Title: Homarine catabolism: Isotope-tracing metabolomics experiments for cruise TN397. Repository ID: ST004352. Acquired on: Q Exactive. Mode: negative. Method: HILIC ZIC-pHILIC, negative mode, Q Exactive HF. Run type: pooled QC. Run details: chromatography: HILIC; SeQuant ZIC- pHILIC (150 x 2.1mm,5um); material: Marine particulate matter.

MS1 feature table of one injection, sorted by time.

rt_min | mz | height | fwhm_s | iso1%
22.33 | 190.062 | 4.9e4 | 5 | -
22.35 | 92.013 | 4.6e4 | 6 | -
22.36 | 138.066 | 1.8e5 | 20 | -
22.36 | 243.100 | 5.9e4 | 11 | -
22.36 | 207.088 | 4.5e4 | 7 | -
22.38 | 82.040 | 4.9e5 | 16 | -
22.38 | 108.056 | 1.4e5 | 9 | -
22.38 | 107.037 | 7.7e4 | 16 | -
22.38 | 96.044 | 6.6e4 | 14 | -
22.38 | 102.055 | 6.4e4 | 35 | -
22.38 | 89.980 | 5.9e4 | 43 | -
22.39 | 117.020 | 9.7e4 | 16 | -
22.39 | 61.004 | 8.3e4 | 11 | -
22.39 | 148.062 | 5.2e4 | 46 | -
22.39 | 127.014 | 5.0e4 | 22 | -
22.39 | 122.071 | 4.8e4 | 20 | -
22.39 | 171.138 | 4.1e4 | 8 | -
22.41 | 176.057 | 4.7e4 | 21 | -
22.43 | 135.982 | 4.7e4 | 9 | -
22.46 | 61.222 | 4.8e4 | 8 | -
22.46 | 83.032 | 4.5e4 | 12 | -
22.46 | 229.084 | 4.2e4 | 15 | -
22.47 | 61.017 | 4.2e5 | 13 | -
22.49 | 120.056 | 4.8e5 | 48 | -
22.49 | 169.051 | 4.9e4 | 14 | -
22.50 | 126.019 | 4.2e4 | 8 | -
22.52 | 61.001 | 4.3e5 | 9 | -
22.52 | 109.941 | 7.1e4 | 67 | -
22.52 | 96.976 | 5.8e4 | 49 | -
22.55 | 61.027 | 1.0e5 | 21 | -
22.57 | 117.020 | 1.4e5 | 4 | -
22.57 | 203.093 | 6.1e4 | 21 | -
22.57 | 124.059 | 5.0e4 | 21 | -
22.57 | 99.008 | 4.8e4 | 13 | -
22.57 | 181.072 | 4.4e4 | 28 | -
22.57 | 132.039 | 4.0e4 | 10 | -
22.58 | 143.035 | 5.7e4 | 14 | -
22.58 | 230.105 | 4.5e4 | 8 | -
22.58 | 192.077 | 4.4e4 | 9 | -
22.61 | 214.080 | 7.9e4 | 19 | -
22.61 | 93.000 | 5.0e4 | 31 | -
22.63 | 228.070 | 4.3e4 | 35 | -
22.64 | 174.078 | 6.3e4 | 27 | -
22.64 | 178.073 | 4.0e4 | 8 | -
22.66 | 191.093 | 6.2e4 | 60 | -
22.67 | 125.071 | 4.7e4 | 35 | -
22.67 | 83.032 | 4.5e4 | 4 | -
22.67 | 103.029 | 4.1e4 | 15 | -
22.69 | 107.037 | 7.6e4 | 8 | -
22.71 | 127.039 | 4.2e4 | 10 | -
22.72 | 157.011 | 6.0e4 | 21 | -
22.74 | 149.054 | 6.6e4 | 55 | -
22.74 | 172.051 | 5.3e4 | 13 | -
22.74 | 229.084 | 5.1e4 | 13 | -
22.74 | 170.046 | 4.3e4 | 8 | -
22.75 | 107.024 | 4.8e5 | 29 | -
22.75 | 122.071 | 4.7e4 | 10 | -
22.77 | 167.057 | 4.6e4 | 5 | -
22.77 | 218.068 | 4.0e4 | 5 | -
22.77 | 232.084 | 4.0e4 | 7 | -
22.79 | 103.039 | 5.4e4 | 68 | -
22.80 | 222.930 | 4.0e4 | 12 | -
22.80 | 109.941 | 4.0e4 | 6 | -
22.82 | 196.062 | 7.9e4 | 9 | -
22.82 | 119.035 | 5.3e4 | 54 | -
22.83 | 153.066 | 4.8e4 | 21 | -
22.83 | 135.982 | 4.2e4 | 11 | -
22.86 | 98.024 | 4.3e5 | 175 | -
22.86 | 61.001 | 2.9e5 | 7 | -
22.86 | 138.066 | 2.3e5 | 49 | -
22.86 | 96.032 | 5.7e4 | 5 | -
22.86 | 164.939 | 5.0e4 | 10 | -
22.86 | 113.023 | 4.1e4 | 7 | -
22.88 | 126.055 | 4.6e4 | 8 | -
22.89 | 143.035 | 6.3e4 | 38 | -
22.89 | 207.953 | 4.5e4 | 19 | -
22.91 | 162.078 | 7.6e4 | 21 | -
22.91 | 172.051 | 7.2e4 | 24 | -
22.91 | 189.041 | 5.4e4 | 11 | -
22.91 | 115.006 | 4.7e4 | 30 | -
22.94 | 114.019 | 2.3e5 | 35 | -
22.94 | 93.045 | 7.0e4 | 102 | -
22.94 | 69.016 | 7.0e4 | 40 | -
22.94 | 200.094 | 6.2e4 | 28 | -
22.95 | 123.030 | 7.1e4 | 17 | -
22.95 | 108.027 | 4.8e4 | 15 | -
22.97 | 116.024 | 2.3e5 | 139 | -
22.97 | 84.008 | 1.9e5 | 174 | -
22.97 | 147.055 | 7.0e4 | 23 | -
22.97 | 92.013 | 5.9e4 | 47 | -
22.99 | 73.016 | 4.4e5 | 43 | -
22.99 | 127.050 | 1.8e5 | 60 | -
23.00 | 120.019 | 2.1e5 | 49 | -
23.00 | 154.061 | 1.2e5 | 30 | -
23.00 | 156.041 | 6.2e4 | 51 | -
23.02 | 89.980 | 1.1e5 | 34 | -
23.02 | 94.040 | 7.5e4 | 35 | -
23.02 | 107.037 | 7.1e4 | 22 | -
23.02 | 164.057 | 6.1e4 | 32 | -
23.02 | 168.077 | 6.1e4 | 21 | -
23.02 | 124.014 | 5.9e4 | 14 | -
23.02 | 163.051 | 5.9e4 | 34 | -
23.02 | 196.062 | 5.0e4 | 18 | -
23.02 | 225.089 | 4.9e4 | 6 | -
23.02 | 230.105 | 4.6e4 | 7 | -
23.02 | 131.990 | 4.3e4 | 11 | -
23.02 | 145.040 | 4.2e4 | 17 | -
23.02 | 125.071 | 4.1e4 | 31 | -
23.03 | 76.003 | 2.3e5 | 53 | -
23.03 | 61.036 | 1.2e5 | 16 | -
23.03 | 68.024 | 6.2e4 | 32 | -
23.03 | 66.017 | 5.4e4 | 27 | -
23.03 | 153.066 | 4.6e4 | 6 | -
23.05 | 100.039 | 1.8e5 | 99 | -
23.05 | 137.046 | 1.2e5 | 38 | -
23.05 | 146.054 | 6.6e4 | 65 | -
23.05 | 155.035 | 5.1e4 | 26 | -
23.06 | 123.055 | 3.9e5 | 247 | -
23.06 | 110.024 | 1.5e5 | 52 | -
23.06 | 61.027 | 8.7e4 | 41 | -
23.06 | 213.073 | 7.2e4 | 10 | -
23.06 | 144.020 | 4.5e4 | 40 | -
23.06 | 149.082 | 4.2e4 | 10 | -
23.08 | 111.988 | 5.8e4 | 13 | -
23.08 | 135.038 | 5.7e4 | 54 | -
23.08 | 61.043 | 5.3e4 | 11 | -
23.09 | 156.942 | 4.2e4 | 10 | -
23.11 | 139.050 | 2.1e5 | 44 | -
23.11 | 177.041 | 9.0e4 | 47 | -
23.11 | 132.019 | 8.3e4 | 40 | -
23.11 | 176.057 | 6.7e4 | 33 | -
23.11 | 222.930 | 5.2e4 | 20 | -
23.11 | 121.059 | 5.0e4 | 31 | -
23.11 | 170.056 | 4.6e4 | 20 | -
23.11 | 148.062 | 4.1e4 | 6 | -
23.12 | 110.035 | 5.2e5 | 27 | -
23.12 | 124.051 | 4.7e5 | 272 | -
23.12 | 150.066 | 3.7e5 | 274 | -
23.12 | 119.024 | 3.4e5 | 50 | -
23.12 | 94.029 | 2.7e5 | 108 | -
23.12 | 150.030 | 2.1e5 | 38 | -
23.12 | 160.051 | 2.0e5 | 97 | -
23.12 | 104.024 | 1.3e5 | 48 | -
23.12 | 188.057 | 1.0e5 | 30 | -
23.12 | 162.030 | 9.1e4 | 38 | -
23.12 | 214.081 | 8.0e4 | 18 | -
23.12 | 123.030 | 8.0e4 | 20 | -
23.12 | 180.077 | 7.3e4 | 28 | -
23.12 | 203.057 | 7.0e4 | 33 | -
23.12 | 167.057 | 6.0e4 | 18 | -
23.14 | 152.046 | 3.1e5 | 44 | -
23.14 | 161.046 | 2.5e5 | 60 | -
23.14 | 146.035 | 2.1e5 | 43 | -
23.14 | 173.046 | 1.6e5 | 41 | -
23.14 | 158.035 | 8.2e4 | 62 | -
23.14 | 180.041 | 5.4e4 | 36 | -
23.14 | 220.084 | 4.2e4 | 35 | -
23.15 | 89.013 | 2.3e5 | 72 | -
23.15 | 147.030 | 1.1e5 | 31 | -
23.15 | 159.030 | 9.4e4 | 13 | -
23.15 | 189.041 | 5.6e4 | 9 | -
23.15 | 199.062 | 5.5e4 | 38 | -
23.15 | 209.068 | 4.5e4 | 15 | -
23.17 | 205.073 | 1.0e5 | 36 | -
23.17 | 124.059 | 6.3e4 | 25 | -
23.17 | 185.083 | 6.0e4 | 25 | -
23.17 | 80.024 | 5.9e4 | 57 | -
23.17 | 181.072 | 4.9e4 | 23 | -
23.19 | 103.029 | 5.5e4 | 19 | -
23.20 | 94.003 | 1.9e5 | 37 | -
23.20 | 151.062 | 1.2e5 | 37 | -
23.20 | 93.028 | 7.4e4 | 25 | -
23.20 | 112.050 | 6.4e4 | 20 | -
23.20 | 119.035 | 6.4e4 | 17 | -
23.20 | 204.089 | 5.9e4 | 50 | -
23.20 | 115.006 | 5.7e4 | 33 | -
23.20 | 164.065 | 4.3e4 | 6 | -
23.22 | 133.040 | 2.1e5 | 55 | -
23.22 | 83.993 | 1.5e5 | 36 | -
23.22 | 141.066 | 6.0e4 | 38 | -
23.23 | 121.040 | 5.0e5 | 49 | -
23.23 | 135.030 | 1.8e5 | 27 | -
23.23 | 193.073 | 1.7e5 | 28 | -
23.23 | 178.062 | 1.5e5 | 41 | -
23.23 | 179.057 | 1.4e5 | 39 | -
23.23 | 117.020 | 1.3e5 | 19 | -
23.23 | 191.057 | 1.3e5 | 36 | -
23.23 | 84.027 | 1.3e5 | 61 | -
23.23 | 176.046 | 1.2e5 | 33 | -
23.23 | 124.014 | 7.8e4 | 14 | -
23.23 | 118.004 | 6.0e4 | 38 | -
23.23 | 232.084 | 5.8e4 | 17 | -
23.23 | 136.014 | 5.7e4 | 28 | -
23.23 | 176.082 | 5.2e4 | 63 | -
23.23 | 207.088 | 5.1e4 | 19 | -
23.23 | 84.021 | 4.3e4 | 17 | -
23.25 | 96.019 | 7.8e4 | 32 | -
23.25 | 190.062 | 6.6e4 | 34 | -
23.26 | 214.080 | 8.8e4 | 14 | -
23.26 | 208.950 | 6.0e4 | 55 | -
